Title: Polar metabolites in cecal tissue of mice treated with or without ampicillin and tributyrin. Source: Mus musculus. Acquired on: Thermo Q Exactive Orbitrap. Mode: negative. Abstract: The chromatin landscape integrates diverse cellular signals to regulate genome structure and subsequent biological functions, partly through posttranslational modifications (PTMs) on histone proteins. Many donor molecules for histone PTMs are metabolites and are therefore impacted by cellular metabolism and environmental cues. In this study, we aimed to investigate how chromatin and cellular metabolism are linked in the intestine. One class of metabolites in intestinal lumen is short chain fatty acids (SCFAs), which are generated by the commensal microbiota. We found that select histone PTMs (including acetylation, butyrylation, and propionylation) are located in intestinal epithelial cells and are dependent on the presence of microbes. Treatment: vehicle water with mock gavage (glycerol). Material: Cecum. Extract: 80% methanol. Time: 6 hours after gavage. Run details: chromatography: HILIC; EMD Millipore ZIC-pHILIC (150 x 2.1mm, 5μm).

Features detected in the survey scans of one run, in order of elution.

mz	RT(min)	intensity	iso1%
73.003	27.38	7.2e4	-
60.977	27.41	6.4e4	-
149.994	27.41	3.1e4	-
126.031	27.45	6.7e4	-
248.973	27.45	3.0e4	-
609.558	27.45	3.1e4	43
121.030	27.48	9.1e4	-
73.002	27.48	7.0e4	-
123.902	27.51	1.0e5	-
172.958	27.51	7.4e4	-
61.008	27.51	3.3e4	-
125.036	27.55	8.9e4	-
61.008	27.55	6.4e4	-
149.994	27.55	4.3e4	-
190.955	27.55	4.3e4	-
61.009	27.65	6.9e4	-
60.977	27.65	5.9e4	-
145.052	27.65	4.5e4	-
112.052	27.68	2.2e5	-
206.929	27.68	4.3e4	-
125.900	27.68	3.7e4	-
132.868	27.68	2.9e4	-
107.036	27.78	2.2e5	-
61.008	27.78	7.9e4	-
91.030	27.78	4.6e4	-
107.045	27.78	4.2e4	-
148.052	27.78	4.2e4	-
133.052	27.78	2.8e4	-
149.994	27.81	4.4e4	-
125.900	27.81	3.4e4	-
73.003	27.85	7.8e4	-
137.083	27.85	3.5e4	-
65.998	27.85	3.1e4	-
73.002	27.94	1.0e5	-
114.936	27.94	8.3e4	-
60.978	27.94	7.5e4	-
112.052	27.98	2.4e5	-
110.036	28.01	6.9e4	-
65.014	28.01	3.9e4	-
126.031	28.04	6.9e4	-
105.936	28.04	2.8e4	-
60.978	28.11	9.1e4	-
102.056	28.18	1.2e5	-
61.009	28.18	9.7e4	-
60.931	28.21	3.1e4	-
107.025	28.24	3.2e4	-
114.936	28.28	6.2e4	-
128.035	28.37	2.7e5	-
296.100	28.41	3.0e4	-
205.036	28.41	3.0e4	-
145.052	28.44	1.2e5	-
134.036	28.44	5.8e4	-
73.002	28.47	1.3e5	-
60.978	28.47	1.1e5	-
118.041	28.47	4.5e4	-
171.067	28.47	3.6e4	-
122.968	28.51	3.1e4	-
60.977	28.54	1.1e5	-
121.052	28.61	7.6e4	-
65.998	28.61	6.3e4	-
114.936	28.61	5.8e4	-
130.041	28.61	4.3e4	-
166.936	28.61	3.8e4	-
163.063	28.61	3.8e4	-
159.067	28.61	3.7e4	-
122.036	28.61	3.4e4	-
76.970	28.61	3.2e4	-
121.041	28.61	2.9e4	-
60.962	28.61	2.8e4	-
61.008	28.64	1.3e5	-
149.995	28.64	5.8e4	-
61.009	28.70	9.7e4	-
102.056	28.74	1.6e5	-
60.977	28.74	1.3e5	-
171.049	28.74	3.5e4	-
61.008	28.77	1.2e5	-
61.024	28.80	3.3e4	-
96.057	28.87	3.4e4	-
60.962	28.87	3.0e4	-
121.030	28.90	1.1e5	-
91.030	28.90	5.4e4	-
100.986	28.94	6.9e4	-
114.936	28.94	6.5e4	-
149.994	28.94	6.4e4	-
111.009	28.94	4.3e4	-
101.025	28.97	1.8e5	-
137.083	28.97	9.5e4	-
61.054	28.97	3.4e4	-
61.008	29.03	1.3e5	-
73.003	29.03	1.1e5	-
72.993	29.03	3.0e4	-
65.014	29.07	1.0e5	-
91.030	29.07	7.6e4	-
66.010	29.07	7.4e4	-
60.931	29.07	4.6e4	-
102.056	29.10	1.8e5	-
60.978	29.10	1.4e5	-
60.962	29.10	3.1e4	-
61.008	29.17	1.4e5	-
134.036	29.20	1.0e5	-
138.067	29.20	6.9e4	-
107.025	29.20	6.4e4	-
93.010	29.20	3.8e4	-
61.024	29.20	3.4e4	-
122.036	29.23	5.4e4	-
132.057	29.30	2.3e5	-
110.036	29.30	2.2e5	-
145.052	29.30	2.1e5	-
92.026	29.30	1.7e5	-
91.030	29.30	1.4e5	-
120.057	29.30	1.1e5	-
121.052	29.30	1.1e5	-
133.052	29.30	9.1e4	-
148.052	29.30	7.9e4	-
131.036	29.30	7.5e4	-
130.041	29.30	7.4e4	-
171.067	29.30	6.7e4	-
105.046	29.30	6.5e4	-
121.041	29.30	5.0e4	-
108.020	29.30	4.8e4	-
81.046	29.30	4.3e4	-
135.031	29.30	3.3e4	-
173.083	29.30	2.9e4	-
73.002	29.40	1.5e5	-
60.962	29.40	3.1e4	-
114.936	29.46	9.5e4	-
61.024	29.46	3.2e4	-
61.008	29.49	1.4e5	-
60.978	29.53	1.3e5	-
102.056	29.56	2.1e5	-
91.030	29.56	1.1e5	-
133.052	29.56	6.6e4	-
81.046	29.56	3.7e4	-
114.936	29.63	8.2e4	-
65.014	29.69	1.6e5	-
132.057	29.69	1.5e5	-
99.020	29.69	1.2e5	-
66.010	29.69	9.5e4	-
72.993	29.69	3.6e4	-
73.003	29.76	1.6e5	-
137.083	29.76	1.5e5	-
61.008	29.79	1.5e5	-
60.977	29.82	1.2e5	-
